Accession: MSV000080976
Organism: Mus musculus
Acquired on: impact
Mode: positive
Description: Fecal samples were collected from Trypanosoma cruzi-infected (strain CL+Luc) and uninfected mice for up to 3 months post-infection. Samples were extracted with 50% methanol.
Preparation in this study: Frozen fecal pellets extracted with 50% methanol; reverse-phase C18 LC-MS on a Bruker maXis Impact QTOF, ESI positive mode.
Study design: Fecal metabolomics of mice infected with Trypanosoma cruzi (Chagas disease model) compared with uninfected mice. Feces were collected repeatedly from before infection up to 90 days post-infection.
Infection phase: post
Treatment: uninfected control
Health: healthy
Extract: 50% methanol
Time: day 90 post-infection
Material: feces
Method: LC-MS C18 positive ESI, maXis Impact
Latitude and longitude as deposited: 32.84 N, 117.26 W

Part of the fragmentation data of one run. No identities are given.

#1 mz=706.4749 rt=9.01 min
81.036 : 8, 87.050 : 9, 89.066 : 17, 99.086 : 23, 115.079 : 17,
117.096 : 34, 133.092 : 24, 157.126 : 13, 175.137 : 19, 177.117 : 18,
233.178 : 16, 377.217 : 8, 391.229 : 14, 393.202 : 8, 419.264 : 9,
435.259 : 8, 447.292 : 9, 461.275 : 9, 505.329 : 11, 637.419 : 8,
639.393 : 8, 670.458 : 24, 670.963 : 13, 671.464 : 10, 695.450 : 8,
703.458 : 11, 703.799 : 16, 706.468 : 100

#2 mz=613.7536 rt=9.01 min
87.049 : 18, 89.064 : 26, 115.081 : 24, 117.095 : 62, 133.090 : 47,
144.081 : 16, 157.127 : 26, 175.138 : 42, 233.179 : 16, 313.202 : 20,
331.213 : 24, 349.186 : 30, 355.072 : 21, 389.252 : 50, 447.292 : 43,
448.291 : 17, 465.266 : 19, 487.323 : 17, 505.327 : 50, 506.334 : 16,
563.375 : 41, 581.354 : 21, 595.364 : 15, 610.403 : 17, 610.730 : 29,
611.076 : 18, 611.390 : 100, 611.892 : 56

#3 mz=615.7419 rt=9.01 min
87.049 : 4, 99.087 : 3, 115.080 : 4, 117.096 : 9, 133.091 : 5,
144.083 : 6, 157.126 : 4, 175.138 : 7, 177.118 : 4, 186.129 : 3,
233.176 : 4, 313.199 : 4, 331.205 : 5, 349.186 : 5, 371.238 : 4,
389.247 : 10, 407.230 : 3, 418.258 : 4, 447.294 : 18, 448.295 : 3,
476.300 : 4, 505.336 : 9, 563.373 : 8, 581.354 : 5, 612.403 : 5,
612.712 : 5, 613.054 : 5, 615.741 : 100

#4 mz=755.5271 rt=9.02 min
108.092 : 18, 115.080 : 17, 117.058 : 29, 117.095 : 76, 157.109 : 25,
157.126 : 32, 175.100 : 29, 175.137 : 92, 186.128 : 28, 233.181 : 47,
313.202 : 16, 371.244 : 17, 389.218 : 27, 389.252 : 47, 447.261 : 28,
447.293 : 41, 505.301 : 40, 505.335 : 38, 563.367 : 36, 621.382 : 26,
679.431 : 36, 728.496 : 30, 737.469 : 36, 752.010 : 26, 752.160 : 77,
752.492 : 100, 752.825 : 52, 753.158 : 27

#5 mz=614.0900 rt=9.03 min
81.036 : 21, 99.086 : 22, 115.079 : 20, 117.095 : 74, 133.091 : 30,
175.139 : 41, 177.114 : 19, 233.181 : 30, 313.202 : 38, 331.211 : 29,
349.184 : 21, 355.071 : 19, 389.254 : 59, 407.232 : 22, 447.295 : 100,
448.296 : 19, 465.271 : 25, 476.304 : 24, 505.333 : 77, 506.336 : 20,
523.313 : 23, 563.374 : 57, 581.350 : 41, 610.732 : 22, 611.062 : 22,
611.391 : 70, 611.896 : 63, 612.393 : 36

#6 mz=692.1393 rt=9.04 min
87.050 : 39, 89.065 : 28, 99.086 : 43, 115.081 : 29, 117.097 : 100,
133.091 : 60, 157.125 : 44, 166.094 : 19, 175.138 : 67, 177.118 : 35,
188.108 : 21, 233.179 : 44, 313.199 : 19, 389.252 : 33, 447.294 : 38,
491.310 : 21, 505.331 : 29, 535.348 : 22, 563.381 : 29, 579.374 : 19,
593.389 : 19, 621.418 : 26, 623.400 : 23, 667.431 : 20, 688.448 : 19,
688.780 : 43, 689.112 : 40, 689.449 : 25

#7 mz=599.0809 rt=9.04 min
87.048 : 40, 99.085 : 26, 115.079 : 35, 117.096 : 98, 133.089 : 56,
144.082 : 26, 157.125 : 29, 175.138 : 71, 177.113 : 25, 233.178 : 35,
305.161 : 23, 313.205 : 24, 331.208 : 46, 363.205 : 42, 389.254 : 55,
390.260 : 34, 425.262 : 30, 447.296 : 100, 448.295 : 30, 505.334 : 97,
506.338 : 30, 537.323 : 26, 563.377 : 67, 564.377 : 25, 595.372 : 70,
595.711 : 23, 596.058 : 43, 596.386 : 62

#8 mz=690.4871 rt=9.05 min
87.048 : 20, 89.065 : 19, 99.085 : 26, 115.080 : 37, 117.096 : 79,
133.091 : 42, 144.082 : 19, 157.127 : 28, 175.137 : 61, 177.117 : 26,
233.179 : 39, 305.159 : 16, 313.205 : 15, 389.251 : 25, 403.248 : 15,
405.247 : 20, 447.303 : 21, 505.338 : 36, 563.377 : 20, 564.376 : 21,
621.422 : 18, 623.398 : 17, 651.419 : 21, 679.451 : 18, 681.442 : 15,
688.112 : 78, 688.445 : 100, 688.785 : 86

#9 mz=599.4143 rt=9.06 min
87.050 : 26, 89.064 : 20, 99.086 : 21, 115.081 : 32, 117.095 : 72,
133.089 : 34, 175.137 : 45, 233.178 : 28, 305.159 : 36, 313.201 : 40,
331.212 : 56, 363.200 : 37, 371.246 : 35, 389.254 : 64, 421.242 : 30,
429.284 : 25, 447.292 : 100, 448.297 : 31, 454.293 : 23, 483.305 : 25,
491.311 : 20, 505.333 : 48, 537.328 : 37, 563.378 : 63, 595.371 : 41,
596.056 : 25, 596.134 : 21, 596.391 : 32

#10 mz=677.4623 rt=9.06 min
87.050 : 43, 89.064 : 42, 99.085 : 34, 115.080 : 35, 117.096 : 97,
133.090 : 100, 157.124 : 42, 175.137 : 86, 177.117 : 50, 233.180 : 35,
349.182 : 28, 361.218 : 23, 389.248 : 30, 391.232 : 24, 433.274 : 26,
447.284 : 39, 477.303 : 28, 505.331 : 27, 535.346 : 26, 563.382 : 38,
593.378 : 29, 651.439 : 28, 674.105 : 54, 674.441 : 99, 674.774 : 32,
675.107 : 26

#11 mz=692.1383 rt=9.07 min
87.051 : 41, 89.065 : 33, 99.084 : 26, 115.079 : 25, 117.095 : 87,
133.091 : 98, 144.081 : 21, 157.126 : 44, 175.136 : 100, 177.116 : 28,
233.177 : 37, 313.202 : 21, 331.212 : 22, 389.255 : 56, 435.259 : 20,
447.291 : 54, 505.333 : 54, 563.381 : 29, 593.381 : 23, 621.421 : 34,
637.408 : 21, 641.368 : 21, 651.426 : 24, 679.468 : 27, 688.451 : 44,
688.777 : 85, 689.121 : 47, 689.456 : 30

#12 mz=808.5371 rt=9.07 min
99.086 : 3, 103.044 : 3, 115.080 : 3, 117.095 : 7, 157.110 : 3,
157.125 : 3, 161.086 : 2, 175.136 : 5, 186.129 : 3, 215.149 : 2,
233.179 : 4, 313.200 : 2, 375.201 : 3, 389.255 : 4, 433.243 : 2,
447.293 : 5, 491.283 : 3, 505.337 : 5, 549.327 : 3, 563.377 : 3,
607.367 : 5, 621.427 : 2, 665.412 : 4, 679.449 : 2, 723.452 : 3,
724.446 : 2, 781.491 : 4, 808.537 : 100

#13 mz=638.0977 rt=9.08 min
87.050 : 94, 89.064 : 21, 99.086 : 23, 115.081 : 21, 117.096 : 100,
133.091 : 32, 157.108 : 28, 157.125 : 40, 175.135 : 66, 363.164 : 20,
389.251 : 36, 447.293 : 30, 454.270 : 20, 505.337 : 32, 506.334 : 20,
615.408 : 34, 615.740 : 39, 616.085 : 22, 617.410 : 22, 621.413 : 28,
634.747 : 42, 635.083 : 81, 635.149 : 69, 635.424 : 21, 635.739 : 23,
636.063 : 21, 636.151 : 51, 636.403 : 23

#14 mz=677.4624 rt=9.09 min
87.049 : 33, 89.065 : 34, 99.085 : 49, 103.044 : 20, 115.079 : 40,
117.095 : 97, 133.090 : 100, 157.127 : 40, 175.138 : 57, 177.114 : 35,
233.179 : 37, 377.218 : 23, 389.246 : 25, 393.211 : 23, 405.248 : 22,
407.230 : 19, 447.293 : 39, 451.255 : 24, 477.306 : 23, 505.323 : 20,
549.367 : 20, 563.376 : 26, 579.376 : 19, 621.417 : 21, 651.429 : 24,
674.120 : 32, 674.443 : 31, 674.774 : 26

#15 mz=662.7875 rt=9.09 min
87.049 : 46, 89.065 : 40, 99.085 : 44, 115.080 : 78, 117.096 : 71,
133.091 : 73, 157.124 : 53, 175.136 : 87, 177.115 : 38, 233.178 : 39,
377.216 : 34, 389.255 : 50, 433.274 : 34, 447.293 : 44, 449.276 : 38,
461.293 : 33, 463.294 : 34, 505.331 : 40, 521.332 : 39, 535.347 : 33,
563.372 : 34, 565.361 : 32, 593.390 : 33, 623.404 : 51, 659.437 : 77,
659.768 : 100, 660.101 : 68, 660.441 : 32

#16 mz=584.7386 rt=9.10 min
87.050 : 15, 117.097 : 21, 133.090 : 17, 151.091 : 12, 157.121 : 16,
175.138 : 38, 261.130 : 12, 299.142 : 100, 300.145 : 13, 301.157 : 75,
313.200 : 43, 319.175 : 25, 331.218 : 15, 371.244 : 23, 377.220 : 21,
389.252 : 53, 403.250 : 16, 432.272 : 22, 433.278 : 13, 447.290 : 43,
461.294 : 14, 493.296 : 19, 505.340 : 45, 519.333 : 13, 545.363 : 12,
551.342 : 13, 563.381 : 19, 582.368 : 33

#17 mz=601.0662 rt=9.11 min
99.084 : 8, 115.082 : 4, 117.096 : 16, 133.091 : 6, 175.136 : 5,
177.116 : 4, 305.159 : 4, 313.199 : 8, 331.212 : 9, 363.202 : 7,
371.239 : 4, 389.250 : 13, 396.239 : 6, 425.261 : 5, 447.293 : 20,
454.280 : 4, 454.782 : 4, 479.284 : 4, 503.319 : 4, 505.338 : 8,
512.328 : 5, 537.326 : 6, 563.373 : 6, 564.390 : 4, 595.365 : 5,
598.388 : 4, 599.393 : 4, 601.065 : 100

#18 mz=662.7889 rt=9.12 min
87.050 : 33, 89.066 : 41, 99.085 : 74, 115.081 : 41, 117.096 : 100,
133.091 : 64, 157.126 : 41, 175.137 : 65, 177.116 : 31, 233.178 : 36,
313.202 : 28, 389.251 : 58, 405.251 : 24, 419.259 : 22, 447.290 : 53,
448.299 : 23, 477.300 : 31, 491.314 : 23, 495.283 : 25, 505.334 : 48,
563.380 : 36, 564.374 : 22, 579.370 : 21, 609.388 : 27, 621.421 : 29,
659.432 : 29, 659.767 : 47, 660.100 : 26

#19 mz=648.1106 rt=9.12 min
89.065 : 27, 99.085 : 26, 115.081 : 44, 117.096 : 71, 133.091 : 40,
157.127 : 45, 175.137 : 69, 177.117 : 28, 233.179 : 35, 331.212 : 24,
347.207 : 23, 363.202 : 26, 389.253 : 47, 405.244 : 25, 419.263 : 36,
447.285 : 27, 505.330 : 33, 507.313 : 23, 521.330 : 30, 563.375 : 24,
565.353 : 27, 579.375 : 23, 621.420 : 21, 637.417 : 27, 644.759 : 75,
645.092 : 100, 645.430 : 55, 645.758 : 31

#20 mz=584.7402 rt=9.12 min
89.065 : 31, 115.079 : 30, 117.096 : 77, 133.092 : 27, 175.137 : 32,
299.143 : 77, 300.146 : 22, 301.158 : 88, 319.174 : 26, 331.212 : 29,
351.234 : 23, 377.214 : 23, 389.254 : 100, 403.251 : 23, 432.275 : 24,
433.274 : 21, 447.294 : 100, 448.298 : 27, 461.801 : 18, 490.306 : 18,
493.299 : 33, 505.344 : 36, 506.344 : 25, 551.346 : 24, 563.380 : 46,
581.377 : 57, 582.372 : 36, 582.881 : 19

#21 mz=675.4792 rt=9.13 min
87.050 : 25, 89.066 : 32, 99.085 : 20, 117.096 : 60, 133.090 : 42,
157.126 : 29, 175.137 : 40, 233.179 : 22, 331.216 : 19, 368.213 : 17,
371.241 : 17, 389.249 : 42, 426.251 : 19, 447.293 : 41, 481.265 : 21,
505.336 : 42, 506.333 : 20, 539.303 : 22, 563.377 : 40, 597.351 : 18,
621.418 : 25, 622.424 : 19, 649.430 : 22, 649.765 : 29, 655.391 : 20,
672.740 : 22, 673.435 : 87, 673.771 : 100

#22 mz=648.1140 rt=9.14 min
89.065 : 47, 99.086 : 38, 115.079 : 43, 117.096 : 100, 133.092 : 55,
157.127 : 38, 175.136 : 58, 177.117 : 33, 233.178 : 46, 331.212 : 28,
371.238 : 23, 389.252 : 40, 419.264 : 24, 429.284 : 26, 433.277 : 27,
447.293 : 78, 469.293 : 27, 498.310 : 23, 505.336 : 57, 537.325 : 23,
563.370 : 49, 621.425 : 40, 639.391 : 25, 644.761 : 62, 645.081 : 32,
645.423 : 28

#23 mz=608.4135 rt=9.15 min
87.050 : 42, 103.043 : 31, 117.096 : 77, 133.091 : 29, 157.109 : 24,
157.126 : 30, 175.136 : 67, 177.119 : 23, 313.201 : 24, 332.216 : 24,
371.246 : 25, 389.254 : 100, 391.196 : 23, 445.276 : 24, 447.293 : 92,
449.232 : 26, 468.282 : 27, 497.304 : 40, 505.336 : 57, 507.283 : 26,
526.834 : 28, 563.378 : 50, 586.398 : 36, 605.397 : 77, 605.726 : 46,
606.063 : 44, 606.396 : 23, 606.643 : 33

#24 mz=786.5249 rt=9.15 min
87.050 : 2, 99.085 : 2, 115.080 : 3, 117.059 : 3, 117.096 : 6,
157.111 : 3, 157.127 : 4, 175.102 : 2, 175.137 : 6, 186.128 : 3,
215.149 : 2, 233.179 : 4, 313.202 : 2, 331.211 : 3, 389.217 : 2,
389.254 : 6, 447.266 : 3, 447.294 : 4, 448.297 : 1, 505.301 : 4,
505.333 : 4, 506.336 : 2, 563.347 : 4, 621.389 : 3, 679.425 : 4,
737.464 : 3, 738.471 : 1, 786.524 : 100

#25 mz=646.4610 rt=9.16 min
87.049 : 42, 89.065 : 45, 99.085 : 56, 115.079 : 43, 117.096 : 100,
133.090 : 91, 157.127 : 39, 175.136 : 84, 177.115 : 40, 233.177 : 38,
331.207 : 30, 382.228 : 30, 389.253 : 83, 393.212 : 47, 440.270 : 47,
447.292 : 71, 505.336 : 86, 509.294 : 30, 549.366 : 34, 563.375 : 59,
621.417 : 47, 625.378 : 42, 642.908 : 30, 643.158 : 42, 643.405 : 59,
644.075 : 62, 644.419 : 66, 644.760 : 85

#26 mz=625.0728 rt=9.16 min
87.050 : 7, 89.066 : 5, 99.087 : 6, 103.043 : 6, 117.095 : 22,
133.090 : 7, 157.108 : 8, 157.128 : 9, 175.138 : 12, 177.117 : 8,
186.128 : 6, 233.178 : 5, 313.203 : 9, 371.245 : 7, 377.181 : 6,
389.255 : 19, 432.258 : 5, 447.294 : 13, 461.275 : 10, 505.333 : 14,
506.335 : 5, 548.846 : 5, 551.307 : 6, 563.378 : 13, 609.345 : 5,
621.419 : 11, 622.031 : 14, 625.072 : 100

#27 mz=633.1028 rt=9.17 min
87.049 : 51, 89.064 : 43, 99.085 : 40, 115.078 : 36, 117.096 : 100,
133.091 : 46, 144.081 : 40, 157.128 : 47, 175.136 : 71, 177.117 : 57,
233.175 : 38, 313.200 : 26, 389.252 : 93, 391.233 : 27, 419.265 : 32,
421.242 : 38, 433.278 : 30, 447.288 : 60, 463.288 : 35, 493.303 : 27,
505.331 : 70, 563.366 : 55, 581.347 : 28, 621.414 : 61, 630.084 : 69,
630.416 : 84, 630.752 : 42, 631.406 : 32

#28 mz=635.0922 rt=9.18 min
87.050 : 6, 89.064 : 3, 99.085 : 3, 115.080 : 3, 117.096 : 10,
133.091 : 7, 157.128 : 4, 175.137 : 6, 233.181 : 3, 331.209 : 4,
349.189 : 3, 371.239 : 4, 388.242 : 3, 389.253 : 12, 418.260 : 3,
447.290 : 9, 467.304 : 3, 476.296 : 3, 505.335 : 11, 506.338 : 4,
563.375 : 8, 581.351 : 3, 621.415 : 7, 631.902 : 4, 632.067 : 4,
632.157 : 7, 632.402 : 7, 635.087 : 100

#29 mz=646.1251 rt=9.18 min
87.050 : 23, 89.065 : 25, 99.084 : 26, 115.081 : 29, 117.096 : 67,
133.090 : 38, 157.126 : 24, 175.136 : 68, 233.178 : 36, 313.201 : 22,
331.210 : 27, 371.237 : 27, 389.253 : 68, 393.213 : 48, 447.293 : 73,
451.253 : 25, 498.309 : 23, 505.336 : 57, 509.295 : 38, 556.357 : 24,
563.376 : 48, 621.413 : 30, 622.421 : 26, 625.383 : 32, 643.168 : 38,
643.409 : 35, 644.086 : 100, 644.419 : 90

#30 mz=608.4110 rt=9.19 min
87.052 : 14, 99.086 : 10, 108.094 : 9, 115.081 : 8, 117.096 : 36,
131.075 : 8, 133.088 : 10, 157.110 : 8, 157.127 : 11, 175.138 : 17,
186.131 : 10, 233.180 : 14, 313.201 : 22, 331.203 : 11, 333.153 : 13,
389.251 : 27, 391.195 : 9, 447.293 : 38, 449.234 : 8, 503.325 : 10,
505.338 : 24, 506.338 : 8, 563.379 : 18, 590.724 : 9, 605.401 : 97,
605.735 : 100, 606.072 : 65, 606.407 : 35

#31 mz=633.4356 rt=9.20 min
87.049 : 27, 89.066 : 43, 99.086 : 33, 115.081 : 27, 117.095 : 78,
133.089 : 41, 157.127 : 31, 175.137 : 64, 177.116 : 35, 233.177 : 38,
313.199 : 37, 331.210 : 40, 349.183 : 31, 371.244 : 28, 389.252 : 84,
407.228 : 29, 429.283 : 26, 447.291 : 100, 447.781 : 26, 476.297 : 31,
505.333 : 87, 523.312 : 31, 563.375 : 74, 564.380 : 33, 621.417 : 53,
630.082 : 40, 630.415 : 41, 631.910 : 32

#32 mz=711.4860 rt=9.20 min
89.064 : 37, 99.085 : 51, 101.101 : 27, 115.080 : 33, 117.095 : 96,
133.091 : 75, 144.081 : 37, 151.090 : 27, 157.126 : 51, 175.137 : 95,
177.117 : 52, 233.178 : 51, 389.248 : 29, 393.212 : 30, 419.264 : 28,
483.304 : 28, 505.332 : 33, 521.328 : 27, 523.310 : 26, 653.408 : 33,
653.434 : 29, 681.437 : 27, 697.438 : 26, 707.793 : 52, 708.128 : 91,
708.463 : 100, 708.798 : 60, 709.463 : 30

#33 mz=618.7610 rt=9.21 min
87.050 : 38, 89.066 : 26, 99.085 : 45, 115.081 : 33, 117.095 : 100,
133.090 : 51, 157.126 : 31, 175.137 : 75, 177.117 : 36, 186.129 : 27,
233.178 : 38, 313.206 : 26, 331.218 : 27, 363.201 : 34, 371.240 : 27,
389.254 : 84, 391.235 : 27, 421.244 : 26, 424.271 : 26, 447.292 : 58,
477.307 : 28, 505.336 : 67, 512.329 : 26, 563.379 : 39, 595.370 : 32,
609.383 : 26, 615.407 : 62, 615.736 : 55

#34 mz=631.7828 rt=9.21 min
87.049 : 19, 89.064 : 28, 99.086 : 20, 115.081 : 25, 117.096 : 75,
133.091 : 44, 157.127 : 27, 175.138 : 43, 233.180 : 25, 313.203 : 29,
331.212 : 40, 349.183 : 54, 371.241 : 26, 389.247 : 84, 390.257 : 27,
407.229 : 28, 447.293 : 86, 465.272 : 27, 477.297 : 23, 505.334 : 67,
506.338 : 28, 534.339 : 22, 563.372 : 72, 581.349 : 31, 621.419 : 74,
629.408 : 100, 629.743 : 83, 630.078 : 76

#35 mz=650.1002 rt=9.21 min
117.095 : 15, 133.090 : 8, 157.128 : 6, 175.138 : 12, 186.128 : 7,
233.178 : 9, 313.203 : 7, 331.206 : 7, 371.241 : 6, 382.225 : 8,
389.253 : 20, 393.214 : 7, 411.245 : 8, 440.276 : 6, 447.292 : 16,
469.295 : 9, 498.315 : 7, 505.336 : 14, 509.298 : 6, 527.330 : 6,
563.378 : 12, 567.336 : 9, 621.416 : 9, 622.412 : 6, 625.376 : 10,
647.424 : 7, 648.437 : 9, 650.099 : 100

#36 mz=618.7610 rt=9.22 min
81.036 : 24, 87.049 : 34, 89.065 : 28, 99.085 : 27, 115.080 : 24,
117.095 : 79, 133.090 : 50, 157.126 : 29, 175.137 : 69, 233.179 : 44,
305.160 : 33, 313.200 : 32, 331.211 : 33, 363.198 : 36, 389.253 : 87,
396.243 : 27, 419.261 : 33, 421.241 : 38, 425.265 : 37, 447.294 : 100,
479.285 : 39, 483.308 : 29, 505.335 : 90, 537.326 : 25, 563.376 : 50,
595.367 : 43, 615.406 : 50, 615.738 : 28

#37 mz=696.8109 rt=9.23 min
87.049 : 36, 89.065 : 48, 99.085 : 40, 115.081 : 51, 117.095 : 98,
133.090 : 80, 144.082 : 24, 157.126 : 53, 166.095 : 22, 175.137 : 100,
177.116 : 49, 233.180 : 45, 405.248 : 23, 419.260 : 31, 421.239 : 22,
447.288 : 34, 449.277 : 29, 505.329 : 27, 507.315 : 27, 521.331 : 28,
565.357 : 24, 579.373 : 29, 621.417 : 24, 651.429 : 22, 681.441 : 37,
693.456 : 62, 693.789 : 71, 694.126 : 48

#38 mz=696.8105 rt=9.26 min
87.049 : 40, 89.064 : 50, 99.085 : 33, 115.080 : 41, 117.096 : 100,
133.091 : 75, 157.128 : 46, 175.136 : 66, 177.116 : 48, 233.176 : 38,
347.205 : 26, 389.251 : 39, 391.234 : 41, 419.262 : 24, 439.282 : 26,
447.295 : 49, 491.317 : 26, 505.337 : 43, 549.344 : 26, 563.383 : 48,
609.388 : 25, 621.415 : 25, 623.399 : 33, 679.465 : 31, 693.456 : 70,
693.788 : 41, 694.126 : 41, 694.453 : 26

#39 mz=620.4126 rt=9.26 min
89.066 : 3, 99.085 : 3, 117.095 : 13, 133.090 : 4, 157.128 : 4,
173.104 : 4, 175.135 : 9, 177.116 : 4, 305.159 : 5, 313.202 : 8,
331.212 : 5, 363.201 : 3, 371.245 : 5, 389.252 : 13, 421.242 : 5,
425.264 : 4, 447.296 : 10, 454.285 : 4, 479.287 : 4, 483.307 : 4,
505.338 : 10, 506.342 : 4, 512.327 : 4, 537.325 : 4, 541.347 : 4,
563.377 : 8, 595.368 : 4, 620.413 : 100

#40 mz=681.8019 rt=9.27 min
87.049 : 36, 89.065 : 40, 99.086 : 29, 115.081 : 27, 117.096 : 100,
133.091 : 54, 144.081 : 23, 157.127 : 44, 175.137 : 56, 177.116 : 41,
233.179 : 26, 333.190 : 26, 347.206 : 19, 361.222 : 22, 389.251 : 33,
405.251 : 24, 435.257 : 23, 447.293 : 25, 449.273 : 23, 461.293 : 19,
505.330 : 26, 535.340 : 21, 593.391 : 26, 678.778 : 72, 679.115 : 79,
679.453 : 90, 679.776 : 26, 679.943 : 21

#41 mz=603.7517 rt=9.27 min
87.049 : 35, 99.085 : 24, 115.080 : 26, 117.095 : 89, 133.089 : 26,
151.090 : 26, 157.128 : 27, 175.137 : 68, 177.117 : 23, 233.179 : 36,
313.203 : 42, 319.177 : 24, 331.213 : 25, 377.217 : 47, 380.247 : 25,
389.254 : 97, 403.255 : 29, 432.269 : 27, 435.260 : 31, 447.295 : 100,
491.321 : 30, 493.301 : 39, 505.334 : 79, 519.835 : 25, 551.340 : 46,
563.377 : 43, 600.729 : 48, 601.062 : 33

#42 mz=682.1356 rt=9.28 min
87.049 : 35, 89.066 : 42, 99.086 : 49, 115.081 : 39, 117.096 : 100,
133.090 : 64, 157.127 : 53, 175.138 : 83, 177.116 : 53, 233.178 : 31,
389.251 : 55, 405.243 : 24, 419.263 : 33, 433.274 : 24, 447.289 : 39,
449.274 : 25, 505.331 : 38, 563.371 : 32, 593.390 : 27, 621.415 : 24,
623.395 : 26, 637.413 : 24, 639.399 : 28, 667.427 : 24, 678.780 : 61,
679.112 : 62, 679.454 : 75, 680.461 : 27

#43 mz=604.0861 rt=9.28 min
87.050 : 17, 99.085 : 16, 115.081 : 15, 117.095 : 58, 133.091 : 28,
157.105 : 19, 157.126 : 20, 175.137 : 32, 233.177 : 25, 313.199 : 20,
319.176 : 15, 331.214 : 22, 371.245 : 19, 377.217 : 27, 389.251 : 48,
403.251 : 25, 432.273 : 23, 435.260 : 17, 447.295 : 100, 448.296 : 15,
461.294 : 27, 493.303 : 15, 505.341 : 49, 506.338 : 14, 551.338 : 21,
563.374 : 45, 564.378 : 14, 600.727 : 24

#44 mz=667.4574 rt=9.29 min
87.049 : 47, 89.065 : 29, 99.085 : 25, 115.080 : 26, 117.096 : 74,
133.090 : 51, 157.128 : 27, 175.137 : 64, 177.118 : 19, 361.224 : 17,
389.255 : 36, 391.231 : 25, 405.248 : 17, 417.261 : 19, 419.263 : 17,
435.255 : 19, 439.277 : 21, 447.292 : 34, 449.274 : 20, 505.331 : 18,
507.316 : 21, 593.386 : 20, 637.416 : 21, 651.434 : 21, 664.110 : 46,
664.439 : 100, 664.772 : 50, 665.109 : 29

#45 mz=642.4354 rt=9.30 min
87.049 : 15, 99.086 : 19, 115.078 : 16, 117.096 : 58, 133.091 : 31,
157.127 : 25, 175.138 : 46, 233.179 : 13, 313.197 : 17, 319.139 : 13,
331.211 : 13, 377.177 : 15, 389.253 : 49, 435.255 : 17, 447.292 : 27,
505.336 : 42, 563.381 : 21, 609.348 : 13, 620.070 : 18, 620.750 : 22,
621.421 : 32, 622.423 : 14, 639.422 : 100, 639.758 : 57, 640.089 : 51,
640.415 : 93, 640.751 : 14, 640.912 : 46

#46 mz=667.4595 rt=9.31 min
87.049 : 52, 89.065 : 24, 99.085 : 30, 115.080 : 34, 117.095 : 100,
133.089 : 70, 157.125 : 31, 175.137 : 69, 177.117 : 29, 197.118 : 20,
233.177 : 27, 389.253 : 33, 419.267 : 24, 433.277 : 23, 447.295 : 48,
491.318 : 21, 493.298 : 20, 505.337 : 44, 535.340 : 23, 563.379 : 27,
621.420 : 23, 623.399 : 26, 637.419 : 25, 664.107 : 58, 664.437 : 67,
664.774 : 23, 665.109 : 42, 665.433 : 30

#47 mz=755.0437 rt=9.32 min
99.086 : 32, 115.080 : 38, 117.096 : 100, 157.109 : 26, 157.126 : 49,
175.137 : 100, 186.129 : 37, 215.150 : 25, 233.179 : 58, 291.219 : 20,
313.203 : 26, 331.213 : 34, 371.243 : 24, 389.252 : 68, 447.295 : 98,
448.300 : 25, 505.336 : 83, 506.343 : 22, 563.377 : 92, 564.382 : 22,
621.420 : 59, 679.463 : 53, 680.465 : 20, 737.503 : 41, 738.512 : 20,
751.482 : 20, 751.822 : 35, 752.158 : 23

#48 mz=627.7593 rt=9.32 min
103.043 : 33, 108.090 : 23, 115.082 : 25, 117.095 : 64, 157.125 : 34,
175.138 : 100, 233.177 : 39, 313.199 : 33, 331.212 : 26, 333.156 : 37,
371.244 : 34, 389.253 : 80, 439.271 : 26, 447.295 : 88, 449.240 : 28,
505.333 : 47, 507.288 : 32, 563.374 : 63, 605.406 : 69, 605.736 : 24,
621.420 : 49, 622.421 : 22, 623.366 : 29, 624.407 : 37, 624.746 : 57,
625.079 : 51, 625.423 : 38, 626.074 : 26

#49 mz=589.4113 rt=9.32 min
99.086 : 20, 115.079 : 22, 117.095 : 63, 157.129 : 20, 175.135 : 31,
233.180 : 24, 255.159 : 22, 313.201 : 34, 331.215 : 29, 381.239 : 22,
389.253 : 86, 391.234 : 29, 410.258 : 30, 438.294 : 19, 439.781 : 19,
447.298 : 100, 448.296 : 19, 449.274 : 22, 468.296 : 19, 505.335 : 51,
507.316 : 25, 563.378 : 34, 564.381 : 19, 565.355 : 40, 586.059 : 19,
586.388 : 22, 587.888 : 42

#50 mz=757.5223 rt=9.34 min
87.049 : 2, 99.085 : 3, 115.080 : 2, 117.096 : 8, 157.108 : 3,
157.127 : 3, 175.137 : 7, 186.128 : 4, 215.148 : 2, 233.179 : 3,
313.201 : 2, 331.211 : 3, 371.243 : 2, 389.253 : 7, 390.260 : 2,
447.293 : 8, 448.297 : 2, 505.335 : 8, 506.338 : 2, 563.379 : 7,
564.380 : 2, 621.417 : 6, 622.419 : 2, 679.458 : 6, 680.462 : 2,
737.504 : 4, 738.503 : 2, 757.521 : 100

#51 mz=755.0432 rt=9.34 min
87.050 : 14, 99.086 : 29, 115.080 : 23, 117.096 : 100, 133.089 : 19,
157.109 : 27, 157.126 : 37, 175.137 : 78, 186.128 : 36, 215.150 : 18,
233.179 : 44, 313.201 : 23, 331.211 : 31, 371.240 : 15, 389.253 : 69,
390.257 : 16, 447.293 : 75, 448.298 : 24, 505.335 : 70, 506.338 : 19,
563.377 : 60, 564.382 : 21, 621.420 : 55, 622.420 : 22, 679.460 : 49,
680.467 : 20, 737.500 : 35, 751.821 : 20
